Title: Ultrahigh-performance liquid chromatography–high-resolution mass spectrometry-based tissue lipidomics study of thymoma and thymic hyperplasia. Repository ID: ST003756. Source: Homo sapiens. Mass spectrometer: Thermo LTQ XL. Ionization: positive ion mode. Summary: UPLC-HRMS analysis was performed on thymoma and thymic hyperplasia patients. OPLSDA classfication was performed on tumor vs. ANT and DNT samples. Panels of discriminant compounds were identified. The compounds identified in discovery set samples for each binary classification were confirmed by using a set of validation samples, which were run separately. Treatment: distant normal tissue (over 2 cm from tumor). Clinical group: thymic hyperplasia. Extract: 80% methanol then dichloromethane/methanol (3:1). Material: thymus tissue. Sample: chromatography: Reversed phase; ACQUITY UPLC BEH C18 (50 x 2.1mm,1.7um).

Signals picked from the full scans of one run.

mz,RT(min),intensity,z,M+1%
429.391,14.07,9.3e3,-,-
665.654,14.07,8.2e3,1,54
654.565,14.07,6.9e3,-,-
604.602,14.07,6.3e3,-,-
839.697,14.07,4.6e3,-,-
384.300,14.07,4.2e3,-,-
408.335,14.09,9.1e3,-,-
385.361,14.09,7.6e3,-,-
630.417,14.09,3.6e3,-,-
387.356,14.09,3.6e3,-,-
384.395,14.09,3.4e3,-,-
231.116,14.10,7.4e3,-,-
429.426,14.10,6.9e3,-,-
664.586,14.10,6.5e3,1,34
444.423,14.10,3.6e3,-,-
429.418,14.12,1.2e4,-,-
406.318,14.12,4.8e3,-,-
338.322,14.12,4.7e3,-,-
384.339,14.13,2.3e4,-,-
384.321,14.13,8.1e3,-,-
922.291,14.13,3.5e3,-,-
174.113,14.13,3.4e3,-,-
200.003,14.15,8.1e3,-,-
871.071,14.15,5.3e3,-,-
338.333,14.17,1.3e4,-,-
901.666,14.17,8.6e3,1,90
213.004,14.17,7.6e3,-,-
613.558,14.17,5.0e3,-,-
384.386,14.17,4.4e3,-,-
424.306,14.18,3.3e3,-,-
896.711,14.20,3.5e4,1,60
924.743,14.20,1.5e4,1,69
788.542,14.20,6.8e3,-,-
384.312,14.20,6.5e3,-,-
892.885,14.20,6.2e3,-,-
488.393,14.20,6.1e3,-,-
429.373,14.20,5.9e3,-,-
450.318,14.20,4.4e3,-,-
328.285,14.20,3.6e3,-,-
721.681,14.22,4.5e3,-,-
639.581,14.22,4.5e3,-,-
473.394,14.22,4.4e3,-,-
845.879,14.22,3.9e3,-,-
232.050,14.22,3.9e3,-,-
146.117,14.23,4.2e3,-,-
601.403,14.23,3.7e3,-,-
811.685,14.23,3.5e3,-,-
752.556,14.23,3.3e3,-,-
675.675,14.25,2.1e4,1,47
891.884,14.25,1.0e4,-,-
200.001,14.25,8.8e3,-,-
229.199,14.25,4.5e3,-,-
201.008,14.25,4.4e3,-,-
471.414,14.25,4.4e3,-,-
339.331,14.25,4.2e3,-,-
732.581,14.25,4.2e3,-,-
158.118,14.25,4.1e3,-,-
294.982,14.25,4.0e3,-,-
618.361,14.25,3.9e3,-,-
296.258,14.25,3.3e3,-,-
680.582,14.26,4.3e4,1,36
708.612,14.26,8.3e3,1,51
816.656,14.26,4.6e3,-,-
744.591,14.26,4.4e3,-,-
486.470,14.26,4.0e3,-,-
460.268,14.26,3.7e3,-,-
434.359,14.26,3.4e3,-,-
774.599,14.28,8.7e3,1,54
810.680,14.28,8.4e3,-,-
698.254,14.28,4.7e3,-,-
685.536,14.28,4.3e3,-,-
701.509,14.28,3.6e3,-,-
204.123,14.30,4.2e3,-,-
384.307,14.30,4.1e3,-,-
267.982,14.30,3.7e3,-,-
784.664,14.31,1.8e4,1,49
706.597,14.31,1.6e4,1,36
198.124,14.31,1.4e4,-,-
384.304,14.31,4.5e3,-,-
134.987,14.31,4.4e3,-,-
151.096,14.31,4.0e3,-,-
592.601,14.33,1.9e4,1,28
781.648,14.33,6.1e3,-,-
870.578,14.33,4.3e3,-,-
279.094,14.33,3.9e3,-,-
384.300,14.33,3.6e3,-,-
225.149,14.34,8.8e3,-,-
494.565,14.34,6.4e3,-,-
757.594,14.34,5.7e3,-,-
355.368,14.34,4.3e3,-,-
145.017,14.34,3.7e3,-,-
1001.791,14.34,3.6e3,-,-
365.070,14.34,3.4e3,-,-
384.365,14.36,1.1e4,-,-
384.385,14.36,5.7e3,-,-
256.176,14.36,4.8e3,-,-
573.445,14.36,4.0e3,-,-
618.346,14.36,3.9e3,-,-
815.700,14.38,1.5e4,1,39
416.392,14.38,3.7e3,-,-
